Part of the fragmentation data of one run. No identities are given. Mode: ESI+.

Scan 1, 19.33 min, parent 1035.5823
big peaks [>25%]:
593.2750 594.2779
mid-size peaks [5-25%]:
431.1859 433.2388 445.2016 446.2090 447.2159 460.2258 461.2319 505.2231 533.2542 534.2570 595.2821
small peaks [<5%]:
432.1914 434.2440 448.2196 459.2174 462.2365 473.2309 477.2267 491.2433 492.2506 505.2587 506.2256 519.2387 535.2594

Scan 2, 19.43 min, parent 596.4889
big peaks [>25%]:
594.2781
mid-size peaks [5-25%]:
340.3211 418.2103 419.2195 420.2256 431.1844 432.1889 433.1953 434.2418 446.2050 447.2117 448.2190 461.2278 596.4871
small peaks [<5%]:
81.0696 102.0913 123.1167 283.2628 341.3233 390.1800 403.1871 404.1955 405.2025 406.2097 417.1671 417.2043 418.1728 432.2262 433.2342 434.2021 445.2003 446.2413 460.2206 462.2352 506.2252 534.2569

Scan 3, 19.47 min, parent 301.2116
big peaks [>25%]:
301.2120
mid-size peaks [5-25%]:
258.2511
small peaks [<5%]:
71.0857 85.1015

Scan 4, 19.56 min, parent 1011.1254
big peaks [>25%]:
681.4120 682.4155
mid-size peaks [5-25%]:
683.4189
small peaks [<5%]:
681.9130 684.4211

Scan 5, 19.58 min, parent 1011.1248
big peaks [>25%]:
681.4118 682.4150
mid-size peaks [5-25%]:
683.4181
small peaks [<5%]:
681.9140 684.4215

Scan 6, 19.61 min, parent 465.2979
big peaks [>25%]:
465.2972
mid-size peaks [5-25%]:
243.1352
small peaks [<5%]:
463.3758

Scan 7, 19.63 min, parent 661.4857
big peaks [>25%]:
659.3226 661.4847
mid-size peaks [5-25%]:
109.1013
small peaks [<5%]:
67.0540 91.0543 105.0699 110.1039 119.0856 135.0802 143.0854 147.0806 149.0963 157.0997 161.0958 195.1160 199.1476 209.1316 643.2910

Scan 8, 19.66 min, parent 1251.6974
big peaks [>25%]:
533.2543 593.2753 594.2783
mid-size peaks [5-25%]:
460.2255 461.2319 534.2574 595.2810
small peaks [<5%]:
447.2169 462.2365 505.2230 535.2596

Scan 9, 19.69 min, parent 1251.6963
big peaks [>25%]:
533.2537 593.2748 594.2782
mid-size peaks [5-25%]:
460.2239 461.2314 534.2575 595.2814
small peaks [<5%]:
447.2162 462.2350 492.2506 505.2222 535.2598 590.2465

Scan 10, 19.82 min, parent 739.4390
big peaks [>25%]:
739.4388
mid-size peaks [5-25%]:
489.2465
small peaks [<5%]:
73.0285 79.0540 85.0285 91.0541 195.0034 490.2519 491.2613 681.4110 682.4166

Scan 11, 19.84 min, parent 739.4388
big peaks [>25%]:
739.4371
mid-size peaks [5-25%]:
195.0034 489.2457
small peaks [<5%]:
491.2615

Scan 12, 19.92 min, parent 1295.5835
big peaks [>25%]:
659.2859 660.2890
mid-size peaks [5-25%]:
661.2927 1295.5813
small peaks [<5%]:
391.1636 677.2972 977.4354 977.9356 978.4365

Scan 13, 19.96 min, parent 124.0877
big peaks [>25%]:
122.0966 124.0870

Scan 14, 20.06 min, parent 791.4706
big peaks [>25%]:
791.4705
small peaks [<5%]:
563.4653 564.4677 789.4561

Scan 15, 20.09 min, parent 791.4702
big peaks [>25%]:
791.4703
small peaks [<5%]:
391.3197 423.3423 563.4647 564.4684

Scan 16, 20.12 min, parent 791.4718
big peaks [>25%]:
791.4710
small peaks [<5%]:
563.4664

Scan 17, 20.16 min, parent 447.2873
big peaks [>25%]:
445.3647 447.2869
small peaks [<5%]:
90.9768 381.2970

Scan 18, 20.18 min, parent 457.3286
big peaks [>25%]:
457.3289
mid-size peaks [5-25%]:
455.3692

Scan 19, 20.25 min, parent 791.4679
big peaks [>25%]:
791.4716
small peaks [<5%]:
563.4645

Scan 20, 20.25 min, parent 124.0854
big peaks [>25%]:
122.0967 124.0871
small peaks [<5%]:
83.0606 106.0650

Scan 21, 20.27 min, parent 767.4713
big peaks [>25%]:
767.4692
small peaks [<5%]:
95.0855 113.0967 226.9518 311.2948 368.3526 733.6080 765.4531

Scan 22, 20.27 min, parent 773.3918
big peaks [>25%]:
773.3914
mid-size peaks [5-25%]:
90.9764 226.9515 409.1747 455.1359 661.3021 662.3065
small peaks [<5%]:
113.0960 410.1779 733.6087

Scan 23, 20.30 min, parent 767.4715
big peaks [>25%]:
767.4707
small peaks [<5%]:
90.9768 113.0970 226.9521 311.2938 368.3524 733.6076 765.4534

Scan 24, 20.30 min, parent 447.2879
big peaks [>25%]:
445.3654 447.2876

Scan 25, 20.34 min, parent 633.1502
big peaks [>25%]:
633.1497
mid-size peaks [5-25%]:
90.9769 226.9519
small peaks [<5%]:
313.1783 631.4776

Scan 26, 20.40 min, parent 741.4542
big peaks [>25%]:
741.4550
small peaks [<5%]:
93.0701 195.0021 489.2456 490.2465 491.2613 493.2758 739.4963

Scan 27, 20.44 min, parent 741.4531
big peaks [>25%]:
741.4545
small peaks [<5%]:
85.0290 195.0034 489.2456 493.2764 739.4958

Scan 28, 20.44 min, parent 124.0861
big peaks [>25%]:
122.0965 124.0871
mid-size peaks [5-25%]:
83.0608
small peaks [<5%]:
82.0651 106.0649

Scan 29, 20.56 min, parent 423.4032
big peaks [>25%]:
353.3238 354.3273
mid-size peaks [5-25%]:
101.0420 353.3034 423.4023
small peaks [<5%]:
58.9950 67.0544 69.0696 95.0855 109.1005 115.0574 137.1326 283.2456 355.3175

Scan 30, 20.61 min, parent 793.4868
big peaks [>25%]:
793.4863
mid-size peaks [5-25%]:
353.3023
small peaks [<5%]:
354.3064 791.4712

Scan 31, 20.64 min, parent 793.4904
big peaks [>25%]:
793.4854
small peaks [<5%]:
353.3024 791.4692

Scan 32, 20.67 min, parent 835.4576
big peaks [>25%]:
767.4699 768.4734
mid-size peaks [5-25%]:
769.4781
small peaks [<5%]:
73.0278

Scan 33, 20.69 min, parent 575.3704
big peaks [>25%]:
575.3700
mid-size peaks [5-25%]:
271.1666 305.2114 327.1928 573.4357
small peaks [<5%]:
293.1258

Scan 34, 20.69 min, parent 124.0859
big peaks [>25%]:
122.0965 124.0870
small peaks [<5%]:
83.0604 106.0648

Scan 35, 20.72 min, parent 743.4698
big peaks [>25%]:
743.4698
small peaks [<5%]:
305.2109 335.2591

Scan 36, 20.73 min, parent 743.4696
big peaks [>25%]:
743.4703
small peaks [<5%]:
329.2439

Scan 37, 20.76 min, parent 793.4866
big peaks [>25%]:
793.4861
mid-size peaks [5-25%]:
409.3301
small peaks [<5%]:
791.4683

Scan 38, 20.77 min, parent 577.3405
big peaks [>25%]:
293.1263 577.3403
mid-size peaks [5-25%]:
275.1160 294.1301 311.1371 575.4151
small peaks [<5%]:
276.1204 295.1340 312.1391 575.3696 575.4623

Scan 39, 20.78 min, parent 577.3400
big peaks [>25%]:
293.1268 577.3404
mid-size peaks [5-25%]:
275.1154 294.1301 311.1374 575.4148
small peaks [<5%]:
312.1394 575.4618

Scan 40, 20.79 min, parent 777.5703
big peaks [>25%]:
777.5699
mid-size peaks [5-25%]:
184.0731
small peaks [<5%]:
86.0962 125.0005

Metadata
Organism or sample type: Pseudo-nitzschia multistriata
Mass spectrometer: Bruker Daltonics maXis series
Medium: artificial sea water
Material: cell pellet endo-metabolites
Dataset: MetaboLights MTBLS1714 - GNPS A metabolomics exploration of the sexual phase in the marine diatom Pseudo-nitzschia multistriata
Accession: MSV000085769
